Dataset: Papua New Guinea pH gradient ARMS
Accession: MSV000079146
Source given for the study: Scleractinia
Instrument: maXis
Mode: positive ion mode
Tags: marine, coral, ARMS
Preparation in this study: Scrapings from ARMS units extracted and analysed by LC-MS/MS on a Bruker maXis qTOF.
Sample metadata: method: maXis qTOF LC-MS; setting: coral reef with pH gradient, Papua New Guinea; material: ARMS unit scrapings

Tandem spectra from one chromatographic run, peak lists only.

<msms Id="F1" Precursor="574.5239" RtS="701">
<mzs>198.043 227.029 243.012 421.340 422.333 423.355 437.115 555.641 571.561 571.680</mzs>
<intensities>664 1000 439 720 514 439 496 533 496 524</intensities>
</msms>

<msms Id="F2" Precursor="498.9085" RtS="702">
<mzs>91.008 159.017 160.016 227.026 229.020 253.135 295.035 299.011 415.342 432.328</mzs>
<intensities>105 1000 53 832 34 32 36 51 32 36</intensities>
</msms>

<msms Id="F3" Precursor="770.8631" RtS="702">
<mzs>159.017 227.026 228.027 295.036 363.047 364.053 365.053 431.057 499.068 567.081</mzs>
<intensities>135 1000 76 212 714 79 79 666 114 82</intensities>
</msms>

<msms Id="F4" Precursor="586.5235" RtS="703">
<mzs>159.019 177.132 227.028 244.015 266.054 295.027 337.039 404.450 568.697 584.657</mzs>
<intensities>404 303 1000 504 601 294 452 276 329 421</intensities>
</msms>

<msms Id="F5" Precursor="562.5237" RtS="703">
<mzs>133.142 135.046 159.016 227.026 281.354 338.053 503.422 528.583 546.709 557.826</mzs>
<intensities>305 553 263 1000 468 263 253 258 305 258</intensities>
</msms>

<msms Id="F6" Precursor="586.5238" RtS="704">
<mzs>106.985 108.002 133.007 146.151 159.017 188.215 201.243 227.027 244.029 283.310</mzs>
<intensities>180 186 193 206 356 186 219 1000 343 203</intensities>
</msms>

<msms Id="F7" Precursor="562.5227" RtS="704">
<mzs>159.016 160.013 197.043 219.277 224.231 227.024 241.234 301.273 455.319 560.706</mzs>
<intensities>602 175 201 165 181 1000 175 207 197 265</intensities>
</msms>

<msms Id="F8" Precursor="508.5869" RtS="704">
<mzs>159.020 161.128 172.037 227.034 279.144 299.014 351.253 371.288 492.716 506.491</mzs>
<intensities>1000 666 848 697 636 864 909 394 636 545</intensities>
</msms>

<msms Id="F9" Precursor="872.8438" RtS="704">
<mzs>159.016 198.042 227.026 266.059 363.046 431.063 499.085 500.065 567.091 869.984</mzs>
<intensities>661 244 1000 270 414 368 345 313 251 277</intensities>
</msms>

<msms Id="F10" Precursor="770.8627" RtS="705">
<mzs>159.017 227.028 228.030 229.035 295.039 363.050 431.060 432.064 499.071 768.830</mzs>
<intensities>121 1000 66 42 207 491 249 58 69 39</intensities>
</msms>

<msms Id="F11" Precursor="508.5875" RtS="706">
<mzs>159.015 177.104 196.040 201.016 247.139 320.296 371.289 379.033 442.970 503.377</mzs>
<intensities>898 780 966 1000 796 780 847 796 814 847</intensities>
</msms>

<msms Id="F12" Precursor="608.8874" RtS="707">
<mzs>130.032 159.021 180.175 201.021 227.026 266.055 337.044 473.069 499.074 606.717</mzs>
<intensities>190 157 159 357 455 226 1000 162 162 247</intensities>
</msms>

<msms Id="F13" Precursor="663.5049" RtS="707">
<mzs>109.140 159.018 227.030 257.156 266.048 313.376 319.073 351.359 420.397 648.826</mzs>
<intensities>556 727 1000 556 564 752 616 616 581 624</intensities>
</msms>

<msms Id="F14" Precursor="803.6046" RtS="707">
<mzs>130.031 159.018 227.031 291.211 363.055 431.061 432.070 499.078 567.088 663.714</mzs>
<intensities>213 464 1000 225 771 429 263 448 425 289</intensities>
</msms>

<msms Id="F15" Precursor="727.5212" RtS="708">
<mzs>159.002 227.009 340.026 363.032 421.006 609.067 641.636 642.651 663.663 685.615</mzs>
<intensities>610 1000 335 597 396 378 640 561 799 494</intensities>
</msms>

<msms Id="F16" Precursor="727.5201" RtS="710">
<mzs>226.974 375.282 394.918 417.158 662.615 663.561 681.561 685.509 686.514 724.646</mzs>
<intensities>385 420 363 434 349 713 448 1000 489 412</intensities>
</msms>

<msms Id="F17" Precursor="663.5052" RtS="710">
<mzs>158.980 226.971 353.944 362.964 381.262 460.989 485.949 546.324 620.566 660.598</mzs>
<intensities>1000 955 640 584 629 573 573 753 595 595</intensities>
</msms>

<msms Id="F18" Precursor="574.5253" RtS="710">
<mzs>158.977 215.177 218.945 226.967 228.164 307.244 373.199 405.334 405.962 507.268</mzs>
<intensities>722 805 819 1000 847 847 778 847 736 750</intensities>
</msms>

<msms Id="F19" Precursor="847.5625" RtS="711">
<mzs>226.973 242.946 265.984 362.962 430.957 537.356 779.636 780.641 781.633 845.713</mzs>
<intensities>418 100 76 119 91 91 1000 574 154 98</intensities>
</msms>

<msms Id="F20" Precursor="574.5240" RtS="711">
<mzs>135.013 150.141 218.933 226.972 235.164 237.992 362.964 383.353 405.335 566.481</mzs>
<intensities>619 680 505 1000 547 402 412 567 557 423</intensities>
</msms>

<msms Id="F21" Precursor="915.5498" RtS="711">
<mzs>158.978 226.969 430.954 447.955 498.943 523.644 566.935 578.486 779.641 780.644</mzs>
<intensities>324 933 233 297 289 204 207 219 1000 446</intensities>
</msms>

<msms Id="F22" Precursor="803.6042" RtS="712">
<mzs>136.145 159.003 227.010 295.024 363.018 431.021 499.023 567.021 667.724 703.031</mzs>
<intensities>336 371 1000 330 705 845 231 535 333 377</intensities>
</msms>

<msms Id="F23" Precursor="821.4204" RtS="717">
<mzs>155.203 157.151 227.027 405.048 503.054 567.098 685.670 686.675 687.666 687.685</mzs>
<intensities>98 98 224 114 141 100 1000 420 177 115</intensities>
</msms>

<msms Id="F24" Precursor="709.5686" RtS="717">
<mzs>159.012 174.997 243.008 295.040 305.083 431.067 635.099 639.727 640.712 663.677</mzs>
<intensities>554 604 981 604 614 802 683 1000 683 713</intensities>
</msms>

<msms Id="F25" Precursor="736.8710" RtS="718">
<mzs>209.251 227.027 363.049 431.061 432.053 470.097 499.063 635.101 666.802 672.859</mzs>
<intensities>143 1000 499 268 245 231 243 222 189 171</intensities>
</msms>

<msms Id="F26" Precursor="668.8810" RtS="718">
<mzs>215.272 227.028 363.050 431.060 433.074 499.074 567.088 601.671 635.099 666.740</mzs>
<intensities>130 1000 350 352 158 198 142 160 184 140</intensities>
</msms>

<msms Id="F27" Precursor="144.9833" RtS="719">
<mzs>103.991 104.988 105.990 122.007 123.015 124.007 124.055 132.006 132.116 134.005</mzs>
<intensities>1000 107 370 715 105 310 51 407 129 240</intensities>
</msms>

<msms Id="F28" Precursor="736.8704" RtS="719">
<mzs>159.019 227.030 243.014 363.051 431.065 499.063 499.076 522.786 635.111 703.110</mzs>
<intensities>260 1000 260 345 520 171 180 199 224 177</intensities>
</msms>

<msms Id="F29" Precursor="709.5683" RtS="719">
<mzs>108.005 174.997 227.029 243.008 363.055 473.090 530.700 607.596 639.724 706.892</mzs>
<intensities>405 431 1000 379 673 405 431 477 836 392</intensities>
</msms>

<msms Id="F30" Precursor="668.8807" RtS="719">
<mzs>159.019 227.028 228.034 363.053 431.065 465.381 499.081 567.093 635.101 666.744</mzs>
<intensities>181 1000 164 328 339 166 145 258 210 129</intensities>
</msms>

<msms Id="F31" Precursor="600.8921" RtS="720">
<mzs>159.016 227.028 228.032 286.323 343.421 363.049 431.064 503.065 535.231 598.621</mzs>
<intensities>252 1000 188 124 128 409 477 122 122 158</intensities>
</msms>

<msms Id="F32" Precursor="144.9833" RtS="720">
<mzs>103.993 105.990 122.007 124.004 131.121 132.006 134.004 134.159</mzs>
<intensities>551 179 1000 197 113 713 295 64</intensities>
</msms>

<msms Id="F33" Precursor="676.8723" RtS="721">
<mzs>159.018 163.206 201.018 227.029 266.057 271.072 337.043 473.065 541.082 555.692</mzs>
<intensities>463 328 975 1000 761 527 911 731 328 308</intensities>
</msms>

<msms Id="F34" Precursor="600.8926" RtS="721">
<mzs>159.018 227.028 295.037 363.048 431.062 499.074 499.081 501.100 567.078 598.601</mzs>
<intensities>345 1000 141 596 592 256 309 168 173 164</intensities>
</msms>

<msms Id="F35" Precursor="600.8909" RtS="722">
<mzs>146.148 159.018 227.029 229.038 281.318 314.388 363.054 431.068 499.076 535.669</mzs>
<intensities>117 393 1000 117 125 123 678 320 234 129</intensities>
</msms>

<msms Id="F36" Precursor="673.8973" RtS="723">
<mzs>159.020 198.044 201.023 227.030 266.055 269.055 334.059 337.042 363.056 431.060</mzs>
<intensities>408 223 255 1000 510 215 161 309 200 161</intensities>
</msms>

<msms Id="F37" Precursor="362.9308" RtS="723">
<mzs>91.010 93.010 159.019 160.028 227.029 228.028 287.245 290.236 321.291 346.274</mzs>
<intensities>223 112 1000 135 110 147 120 130 145 142</intensities>
</msms>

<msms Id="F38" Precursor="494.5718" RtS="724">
<mzs>136.159 159.015 227.031 230.119 268.249 326.280 357.318 388.308 400.408 403.425</mzs>
<intensities>802 718 690 549 690 859 1000 732 563 605</intensities>
</msms>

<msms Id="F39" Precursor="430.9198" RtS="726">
<mzs>91.007 107.119 159.017 160.018 227.029 230.113 231.112 232.115 233.113 383.447</mzs>
<intensities>215 65 1000 108 324 83 102 57 72 71</intensities>
</msms>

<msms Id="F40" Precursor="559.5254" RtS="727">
<mzs>159.016 162.994 201.016 218.988 221.188 227.025 435.053 472.254 542.706 552.596</mzs>
<intensities>889 273 278 404 323 1000 308 268 288 298</intensities>
</msms>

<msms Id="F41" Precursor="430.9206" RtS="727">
<mzs>91.007 120.949 159.015 163.955 177.028 227.027 230.113 233.115 363.353 388.293</mzs>
<intensities>53 60 1000 109 62 429 54 55 62 73</intensities>
</msms>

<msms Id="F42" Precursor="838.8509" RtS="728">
<mzs>159.015 227.028 295.040 363.049 431.058 432.058 499.071 567.079 635.090 636.105</mzs>
<intensities>134 599 148 407 1000 106 304 160 68 62</intensities>
</msms>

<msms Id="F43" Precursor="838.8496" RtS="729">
<mzs>159.014 227.026 228.032 295.036 363.049 431.059 432.066 433.051 499.066 567.085</mzs>
<intensities>124 821 64 225 531 1000 125 64 302 123</intensities>
</msms>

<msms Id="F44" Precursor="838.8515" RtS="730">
<mzs>159.018 227.029 295.040 363.052 431.065 432.067 499.076 500.089 567.091 771.111</mzs>
<intensities>63 626 134 895 1000 64 251 57 94 51</intensities>
</msms>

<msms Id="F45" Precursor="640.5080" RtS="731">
<mzs>129.098 159.016 201.011 227.030 228.030 244.031 308.164 339.406 363.052 384.393</mzs>
<intensities>339 409 351 1000 368 368 363 562 345 509</intensities>
</msms>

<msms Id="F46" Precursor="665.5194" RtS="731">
<mzs>159.020 227.029 295.040 307.253 312.283 363.051 407.362 423.026 431.481 489.040</mzs>
<intensities>327 1000 246 114 114 308 111 119 106 142</intensities>
</msms>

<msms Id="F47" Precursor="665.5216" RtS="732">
<mzs>200.979 226.990 259.100 266.002 278.330 362.991 364.011 430.989 432.025 662.852</mzs>
<intensities>159 1000 144 180 191 448 154 204 161 170</intensities>
</msms>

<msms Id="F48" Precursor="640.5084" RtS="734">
<mzs>216.955 226.984 227.991 239.965 294.990 313.325 314.331 327.285 383.321 638.631</mzs>
<intensities>615 1000 500 468 462 545 404 558 692 942</intensities>
</msms>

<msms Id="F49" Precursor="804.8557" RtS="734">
<mzs>226.988 362.985 363.995 430.989 498.983 566.984 665.628 666.632 702.995 802.713</mzs>
<intensities>1000 286 269 578 299 425 384 418 279 344</intensities>
</msms>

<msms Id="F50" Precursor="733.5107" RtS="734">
<mzs>158.990 226.987 362.990 430.982 447.985 498.980 567.009 665.627 666.621 667.635</mzs>
<intensities>473 740 295 488 144 222 131 1000 471 157</intensities>
</msms>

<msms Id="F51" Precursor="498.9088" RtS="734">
<mzs>91.002 159.008 161.009 218.102 227.015 228.016 298.995 299.998 388.423 431.057</mzs>
<intensities>153 1000 39 42 861 60 48 39 48 54</intensities>
</msms>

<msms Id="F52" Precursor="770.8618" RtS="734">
<mzs>227.015 295.024 296.028 297.017 363.031 364.042 364.345 431.036 499.038 767.702</mzs>
<intensities>1000 185 45 40 585 54 40 456 108 44</intensities>
</msms>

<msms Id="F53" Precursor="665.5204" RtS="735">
<mzs>123.977 159.009 193.177 227.015 353.007 353.181 363.029 398.038 431.036 499.044</mzs>
<intensities>148 254 150 1000 141 143 164 131 154 283</intensities>
</msms>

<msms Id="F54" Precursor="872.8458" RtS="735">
<mzs>150.167 159.006 227.016 363.024 431.033 567.052 601.042 650.745 703.071 716.040</mzs>
<intensities>135 329 1000 284 316 233 138 129 204 133</intensities>
</msms>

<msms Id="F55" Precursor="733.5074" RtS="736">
<mzs>158.990 212.147 226.990 227.992 294.988 362.986 430.986 498.990 665.634 666.625</mzs>
<intensities>440 208 926 215 292 691 530 295 1000 500</intensities>
</msms>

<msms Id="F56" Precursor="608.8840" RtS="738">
<mzs>158.970 197.982 200.961 226.961 243.954 265.977 271.009 334.324 336.945 362.947</mzs>
<intensities>289 300 1000 434 309 254 274 178 329 394</intensities>
</msms>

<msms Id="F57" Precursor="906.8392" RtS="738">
<mzs>158.962 226.948 294.938 362.924 430.912 432.917 498.901 566.889 634.875 838.650</mzs>
<intensities>163 464 143 485 1000 99 442 248 87 88</intensities>
</msms>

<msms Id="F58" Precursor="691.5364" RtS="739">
<mzs>158.962 216.921 226.949 265.961 352.888 361.265 383.246 489.070 620.555 624.494</mzs>
<intensities>249 229 1000 226 188 293 190 162 265 185</intensities>
</msms>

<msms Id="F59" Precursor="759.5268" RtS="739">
<mzs>158.961 226.948 265.957 352.893 362.924 420.878 621.594 691.528 692.531 693.550</mzs>
<intensities>379 933 275 362 570 681 258 1000 846 453</intensities>
</msms>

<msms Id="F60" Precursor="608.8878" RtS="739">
<mzs>123.111 158.961 200.949 226.945 266.961 333.954 336.925 362.913 404.912 590.580</mzs>
<intensities>179 164 675 535 237 176 1000 319 447 167</intensities>
</msms>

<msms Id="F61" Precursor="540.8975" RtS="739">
<mzs>129.980 158.964 200.950 226.171 226.954 242.922 265.961 266.985 336.921 362.925</mzs>
<intensities>239 403 1000 204 594 208 544 198 308 289</intensities>
</msms>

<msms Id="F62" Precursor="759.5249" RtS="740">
<mzs>158.962 200.944 226.950 265.955 362.929 430.901 608.852 691.523 692.531 693.532</mzs>
<intensities>170 104 212 153 159 127 106 1000 301 130</intensities>
</msms>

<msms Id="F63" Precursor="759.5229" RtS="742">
<mzs>226.990 266.010 362.986 420.964 430.988 584.558 691.656 692.647 693.653 757.739</mzs>
<intensities>1000 216 402 170 172 189 571 458 264 229</intensities>
</msms>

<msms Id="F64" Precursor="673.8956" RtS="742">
<mzs>130.009 136.137 158.994 200.985 226.989 266.010 294.986 335.041 336.984 605.621</mzs>
<intensities>173 170 176 851 1000 717 188 199 283 286</intensities>
</msms>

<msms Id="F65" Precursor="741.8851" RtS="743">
<mzs>122.145 201.019 227.031 266.059 295.053 313.383 337.047 363.052 405.055 431.065</mzs>
<intensities>207 394 1000 621 242 294 367 274 405 341</intensities>
</msms>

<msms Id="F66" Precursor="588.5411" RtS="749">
<mzs>158.991 181.147 200.984 208.995 226.990 266.007 298.978 388.271 546.268 586.477</mzs>
<intensities>921 663 713 614 1000 604 634 575 713 575</intensities>
</msms>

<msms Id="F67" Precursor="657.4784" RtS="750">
<mzs>158.989 226.989 317.947 336.993 588.637 589.579 590.587 591.562 654.542 655.636</mzs>
<intensities>175 518 175 165 392 1000 211 175 167 812</intensities>
</msms>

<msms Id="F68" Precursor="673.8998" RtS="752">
<mzs>130.032 133.034 159.013 201.018 227.024 266.051 337.039 363.046 573.687 602.621</mzs>
<intensities>195 164 170 421 1000 864 857 291 155 161</intensities>
</msms>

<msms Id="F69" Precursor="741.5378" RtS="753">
<mzs>201.016 227.025 266.048 337.037 402.068 431.050 433.369 651.086 655.716 738.766</mzs>
<intensities>458 1000 683 509 308 216 243 219 281 245</intensities>
</msms>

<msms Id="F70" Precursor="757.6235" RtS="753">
<mzs>227.029 266.050 269.053 295.042 431.059 487.086 550.581 552.385 557.054 755.705</mzs>
<intensities>1000 414 241 345 849 272 241 237 414 250</intensities>
</msms>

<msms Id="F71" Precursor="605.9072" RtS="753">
<mzs>130.031 159.014 196.141 198.037 201.015 227.021 266.047 267.051 447.048 451.482</mzs>
<intensities>262 226 162 218 1000 416 992 229 176 168</intensities>
</msms>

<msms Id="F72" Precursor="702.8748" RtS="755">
<mzs>159.009 227.015 228.019 295.023 363.030 364.031 365.032 431.035 433.034 567.047</mzs>
<intensities>122 1000 62 131 429 22 23 171 25 24</intensities>
</msms>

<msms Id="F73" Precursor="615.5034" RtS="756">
<mzs>201.187 205.208 218.975 313.361 328.981 359.357 380.015 388.956 553.617 580.529</mzs>
<intensities>640 562 584 775 539 1000 528 595 573 573</intensities>
</msms>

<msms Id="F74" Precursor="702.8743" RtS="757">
<mzs>159.003 227.007 228.009 229.013 295.013 363.017 364.020 365.016 431.023 499.028</mzs>
<intensities>88 1000 64 29 156 322 35 33 118 34</intensities>
</msms>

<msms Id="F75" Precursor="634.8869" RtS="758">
<mzs>90.999 158.998 160.042 174.969 227.000 228.005 295.004 363.004 431.013 499.896</mzs>
<intensities>19 209 17 16 1000 27 63 142 44 16</intensities>
</msms>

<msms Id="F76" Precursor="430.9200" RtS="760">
<mzs>90.997 158.992 159.994 163.928 181.940 226.992 230.079 231.079 364.321 389.239</mzs>
<intensities>114 1000 93 69 71 490 84 79 68 105</intensities>
</msms>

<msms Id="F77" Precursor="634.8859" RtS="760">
<mzs>90.998 151.167 158.993 226.748 226.993 227.996 229.003 294.992 362.995 430.996</mzs>
<intensities>17 17 243 22 1000 61 19 59 107 23</intensities>
</msms>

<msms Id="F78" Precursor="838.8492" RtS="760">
<mzs>158.992 226.992 294.995 362.994 430.996 431.996 433.002 498.995 566.996 703.017</mzs>
<intensities>111 758 176 790 1000 265 84 321 219 122</intensities>
</msms>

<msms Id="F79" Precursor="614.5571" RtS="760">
<mzs>150.153 158.996 180.997 224.177 226.994 257.288 319.304 340.357 394.956 612.609</mzs>
<intensities>1000 529 521 471 933 504 471 680 513 613</intensities>
</msms>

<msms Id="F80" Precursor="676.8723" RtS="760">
<mzs>200.984 226.991 266.013 336.988 362.993 402.016 404.990 472.990 501.220 673.771</mzs>
<intensities>249 433 399 1000 327 623 321 735 196 308</intensities>
</msms>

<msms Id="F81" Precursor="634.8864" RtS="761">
<mzs>90.989 110.038 158.987 226.986 227.990 228.988 294.985 362.983 430.979 498.992</mzs>
<intensities>19 22 250 1000 38 31 60 117 34 19</intensities>
</msms>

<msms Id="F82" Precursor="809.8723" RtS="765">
<mzs>150.140 158.977 226.971 265.984 336.953 362.959 401.969 446.923 469.977 739.606</mzs>
<intensities>1000 212 683 244 388 212 272 244 244 202</intensities>
</msms>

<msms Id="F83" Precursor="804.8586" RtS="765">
<mzs>158.972 226.963 362.946 430.940 498.922 553.934 566.921 598.923 672.652 702.906</mzs>
<intensities>340 1000 482 464 369 107 333 105 129 313</intensities>
</msms>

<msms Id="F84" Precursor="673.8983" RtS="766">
<mzs>129.997 136.119 158.970 200.963 226.965 265.979 336.945 437.216 605.553 641.488</mzs>
<intensities>175 266 280 976 385 1000 650 247 226 191</intensities>
</msms>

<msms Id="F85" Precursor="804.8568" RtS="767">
<mzs>158.965 226.957 227.963 294.949 430.929 498.905 566.912 702.895 770.894 801.618</mzs>
<intensities>322 1000 407 301 603 262 337 292 274 280</intensities>
</msms>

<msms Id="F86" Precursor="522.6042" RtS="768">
<mzs>121.114 124.056 158.976 193.102 200.969 256.217 357.219 389.178 457.197 518.623</mzs>
<intensities>720 706 1000 826 640 653 680 933 720 653</intensities>
</msms>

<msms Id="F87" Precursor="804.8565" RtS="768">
<mzs>226.966 362.955 430.944 498.940 566.922 634.956 702.923 770.910 771.914 801.645</mzs>
<intensities>917 313 1000 359 352 191 193 249 169 193</intensities>
</msms>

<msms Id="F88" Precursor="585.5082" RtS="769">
<mzs>98.998 106.958 157.113 158.975 226.963 244.932 251.177 265.977 329.267 517.500</mzs>
<intensities>209 178 206 737 1000 233 182 267 195 192</intensities>
</msms>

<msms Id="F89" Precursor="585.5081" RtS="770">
<mzs>158.990 174.964 200.985 226.990 227.023 242.966 243.985 266.003 336.986 583.581</mzs>
<intensities>461 295 504 1000 244 271 422 314 411 376</intensities>
</msms>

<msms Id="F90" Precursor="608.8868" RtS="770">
<mzs>158.990 175.971 198.007 200.986 226.989 227.999 266.001 336.993 592.588 606.546</mzs>
<intensities>131 151 164 985 1000 154 489 149 134 164</intensities>
</msms>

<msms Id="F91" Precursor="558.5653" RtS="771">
<mzs>109.137 130.021 159.008 219.084 227.014 233.038 285.185 293.244 491.401 520.432</mzs>
<intensities>322 381 1000 345 476 369 351 351 322 369</intensities>
</msms>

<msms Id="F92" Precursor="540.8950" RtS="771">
<mzs>107.996 130.022 133.020 147.163 159.008 201.008 227.015 270.118 347.084 538.745</mzs>
<intensities>118 231 177 118 199 1000 448 122 134 154</intensities>
</msms>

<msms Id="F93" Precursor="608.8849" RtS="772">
<mzs>201.007 202.004 227.013 266.037 271.051 337.029 363.032 402.052 405.023 473.053</mzs>
<intensities>966 270 768 1000 304 658 477 270 325 321</intensities>
</msms>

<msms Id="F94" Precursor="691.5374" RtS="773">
<mzs>130.026 159.017 216.992 227.027 266.068 337.035 353.012 363.055 408.404 640.088</mzs>
<intensities>332 376 671 1000 223 309 289 219 226 223</intensities>
</msms>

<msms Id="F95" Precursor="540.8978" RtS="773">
<mzs>108.987 130.030 181.232 201.020 227.024 244.031 266.046 269.047 537.791 538.769</mzs>
<intensities>154 283 176 1000 469 208 192 167 173 374</intensities>
</msms>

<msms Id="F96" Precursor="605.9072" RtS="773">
<mzs>130.029 159.017 198.042 201.019 227.026 228.033 230.199 266.053 323.358 337.038</mzs>
<intensities>280 496 272 1000 668 172 156 574 178 167</intensities>
</msms>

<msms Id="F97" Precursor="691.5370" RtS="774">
<mzs>159.017 227.027 337.042 341.424 363.047 405.063 405.389 421.318 541.075 593.041</mzs>
<intensities>220 1000 154 147 464 154 126 142 142 123</intensities>
</msms>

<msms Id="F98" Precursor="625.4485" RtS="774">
<mzs>159.016 201.015 216.996 227.028 363.055 595.637 607.627 608.617 609.633 623.735</mzs>
<intensities>198 198 259 1000 187 361 611 207 187 220</intensities>
</msms>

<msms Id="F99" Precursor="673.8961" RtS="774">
<mzs>201.019 211.107 227.026 227.063 266.052 269.033 337.038 363.049 405.055 603.773</mzs>
<intensities>623 208 792 260 1000 235 370 266 419 218</intensities>
</msms>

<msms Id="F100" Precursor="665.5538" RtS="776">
<mzs>159.020 218.996 227.030 295.040 363.053 431.067 448.064 460.268 499.079 565.513</mzs>
<intensities>242 93 1000 160 398 496 105 108 123 106</intensities>
</msms>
